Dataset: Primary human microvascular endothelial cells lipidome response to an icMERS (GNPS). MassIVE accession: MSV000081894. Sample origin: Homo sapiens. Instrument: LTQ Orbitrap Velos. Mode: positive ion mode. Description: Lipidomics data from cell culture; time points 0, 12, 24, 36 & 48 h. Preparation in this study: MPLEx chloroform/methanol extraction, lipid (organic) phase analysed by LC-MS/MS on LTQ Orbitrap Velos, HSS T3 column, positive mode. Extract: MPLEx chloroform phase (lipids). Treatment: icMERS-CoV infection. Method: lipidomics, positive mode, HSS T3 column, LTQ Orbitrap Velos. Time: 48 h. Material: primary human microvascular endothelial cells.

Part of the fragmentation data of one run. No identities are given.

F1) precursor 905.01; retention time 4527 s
169.183:1 356.374:6 549.636:2 577.600:4 591.843:1 603.665:8 604.660:5 605.689:21 606.755:1 631.683:2 859.026:1 870.052:1 872.871:1 886.294:7 887.877:100 888.726:2

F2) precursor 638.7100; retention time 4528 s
353.375:1 357.440:100 358.384:57 359.054:2 582.266:1 619.740:9 620.747:7

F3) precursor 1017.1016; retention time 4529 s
605.686:7 661.875:6 675.871:5 688.806:9 689.781:6 692.907:6 715.402:6 717.803:7 749.819:5 941.295:7 942.280:7 961.264:10 964.253:35 969.240:6 981.174:9 982.239:72 999.229:96 1000.280:100

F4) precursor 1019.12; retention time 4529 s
91.923:61 138.867:59 143.025:59 213.918:71 246.185:72 259.920:56 278.329:56 299.075:62 305.981:58 540.685:62 552.783:67 660.516:60 670.190:65 719.697:100 764.828:62 826.832:60 963.853:94 1001.046:72

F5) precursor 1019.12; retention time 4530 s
605.643:11 633.594:5 663.727:2 689.727:4 691.734:4 717.741:14 719.821:12 745.844:11 759.816:2 773.904:3 963.357:4 964.078:10 966.116:3 983.295:13 984.212:9 1001.121:100 1002.091:8 1019.133:33

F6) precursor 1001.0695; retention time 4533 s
420.411:1 538.722:1 660.795:1 676.853:1 908.050:2 927.162:7 941.024:1 943.061:1 948.033:13 965.171:6 966.068:100 969.275:1 971.074:1 982.328:2 983.139:23 984.043:23

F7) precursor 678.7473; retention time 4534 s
272.288:100 282.291:3 300.332:49 310.293:7 338.370:8 340.381:6 352.370:3 356.397:12 436.520:2 440.444:2 506.614:1 520.663:3 524.653:2 548.673:4 590.705:4 622.734:2 660.739:4 661.618:6

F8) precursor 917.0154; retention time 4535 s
328.343:2 342.349:4 370.378:2 561.692:2 594.714:3 603.592:2 617.745:3 648.667:3 818.129:3 819.092:6 856.894:3 861.046:2 881.144:2 882.079:11 885.073:7 898.944:43 899.958:100 900.637:2

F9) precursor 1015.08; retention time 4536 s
647.517:6 659.702:9 687.715:9 688.882:6 689.900:8 690.801:8 902.186:6 941.135:8 955.190:7 957.179:7 959.198:7 962.272:11 979.130:8 980.223:80 981.233:9 985.137:9 997.221:100 998.147:79

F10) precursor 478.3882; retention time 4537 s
168.058:11 256.203:4 271.312:4 284.335:4 362.397:8 370.216:4 376.434:4 377.258:5 391.470:4 405.337:5 418.174:6 419.234:5 420.271:5 437.487:5 445.171:5 460.362:100 461.357:45 462.430:9

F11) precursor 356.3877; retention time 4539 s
300.430:2 338.402:100 339.449:15

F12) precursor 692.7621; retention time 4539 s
244.264:1 272.295:1 282.316:17 283.319:1 286.310:1 338.379:1 352.394:5 353.397:1 356.389:1 380.425:4 381.429:1 436.488:1 520.582:1 562.630:1 604.675:2 674.754:5 675.758:2 692.765:100

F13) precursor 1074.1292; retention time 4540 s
94.121:8 97.064:11 101.023:8 109.101:21 115.075:28 135.121:9 204.101:18 220.136:12 256.141:10 260.122:9 261.282:11 316.280:9 896.559:9 1074.123:100

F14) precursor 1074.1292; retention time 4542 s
950.218:14 990.362:12 992.314:19 998.060:43 1006.287:14 1010.220:30 1012.242:25 1019.124:32 1020.118:25 1022.305:27 1026.365:12 1027.427:17 1028.072:86 1039.185:22 1040.131:37 1056.548:13 1057.219:100 1057.990:47

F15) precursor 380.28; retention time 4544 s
95.128:6 99.029:7 125.140:7 151.193:7 178.053:5 192.216:9 198.206:5 212.159:10 291.303:5 293.204:5 317.053:7 320.224:18 324.340:16 344.401:6 349.920:4 362.333:100 363.300:58 365.234:8

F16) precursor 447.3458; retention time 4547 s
85.106:29 141.128:84 148.979:6 167.058:1 286.784:1 288.069:6 289.149:100 307.171:34 392.053:1 431.076:1

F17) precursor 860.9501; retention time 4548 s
300.267:4 338.412:1 356.431:8 576.812:2 580.745:2 604.791:2 814.985:3 842.265:5 843.287:17 844.031:100

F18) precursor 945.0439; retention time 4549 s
183.201:2 211.229:3 281.263:2 300.375:3 356.438:3 618.654:3 620.835:3 650.766:3 676.748:3 824.185:2 887.120:3 899.162:2 909.147:7 910.164:11 913.230:2 926.406:19 927.365:62 928.123:100

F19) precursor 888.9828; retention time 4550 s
328.378:3 356.354:4 440.778:2 589.689:6 590.729:2 603.581:5 604.854:2 605.846:3 617.746:3 622.816:3 828.980:4 843.063:5 853.075:3 853.979:4 855.079:5 870.526:10 871.259:36 872.058:100

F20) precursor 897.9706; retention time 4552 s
561.655:11 603.700:13 617.802:11 645.810:13 659.847:10 673.893:10 687.904:12 729.983:11 743.992:12 771.954:10 786.099:10 799.964:11 813.966:11 828.087:16 840.111:9 841.987:17 871.115:32 880.094:100

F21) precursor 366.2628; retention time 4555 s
164.182:4 212.261:3 252.283:3 261.275:6 265.159:3 295.335:3 306.165:9 307.994:15 309.049:100 310.124:8 311.222:9 320.685:9 330.410:3 339.218:4 340.186:44 347.187:3 348.297:41 349.407:16

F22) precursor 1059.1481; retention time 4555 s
170.145:18 193.817:14 217.122:100 218.126:21 275.736:14 293.304:19 376.116:16 490.000:17 590.583:15 839.110:16 868.369:16 954.315:17 1041.147:31

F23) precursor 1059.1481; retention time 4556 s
716.999:5 757.989:10 759.934:6 773.894:6 785.951:6 788.005:13 799.757:5 806.652:7 807.653:5 983.314:8 984.233:9 1004.073:11 1006.103:44 1013.341:5 1023.059:9 1024.202:92 1041.255:68 1042.243:100

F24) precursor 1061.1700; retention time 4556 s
109.101:86 115.077:63 123.117:88 149.147:60 273.700:69 372.767:82 383.232:75 621.376:74 650.604:100 954.328:73 997.511:68 1000.497:77 1005.907:93

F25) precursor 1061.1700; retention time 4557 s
1006.121:5 1008.178:1 1012.227:2 1023.769:1 1025.198:10 1026.198:6 1043.150:100 1044.119:7 1051.900:1 1061.177:28

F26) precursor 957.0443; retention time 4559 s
536.620:5 620.734:5 648.788:5 690.801:4 788.979:5 831.027:4 858.978:19 873.027:10 897.078:4 899.055:15 901.106:13 915.122:5 921.120:10 922.085:47 925.138:8 938.156:12 939.091:88 940.056:100

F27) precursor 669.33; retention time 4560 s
136.952:5 193.168:4 295.305:78 340.024:33 356.678:3 507.508:2 552.769:15 566.781:4 604.600:2 609.699:3 611.654:4 613.860:3 619.794:4 635.159:3 640.195:3 650.765:27 651.771:29 652.487:100

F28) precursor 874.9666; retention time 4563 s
552.569:2 562.763:5 563.749:2 575.662:6 577.786:3 590.756:3 601.672:3 603.671:5 619.011:3 720.826:2 829.064:3 840.091:3 841.213:2 845.062:2 846.198:2 856.264:4 857.160:38 858.034:100

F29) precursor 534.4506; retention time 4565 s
296.364:40 366.319:8 384.303:10 417.136:10 458.482:14 461.291:14 464.250:12 474.217:9 499.306:25 503.523:9 504.613:13 505.563:11 506.598:11 516.456:100 517.399:51 518.419:8

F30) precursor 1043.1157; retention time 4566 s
538.600:1 660.835:1 687.575:2 700.922:1 715.826:1 718.834:5 886.164:1 950.123:2 969.280:6 983.260:1 985.186:1 990.143:13 1007.339:7 1008.186:100 1009.095:1 1025.161:21 1026.167:23
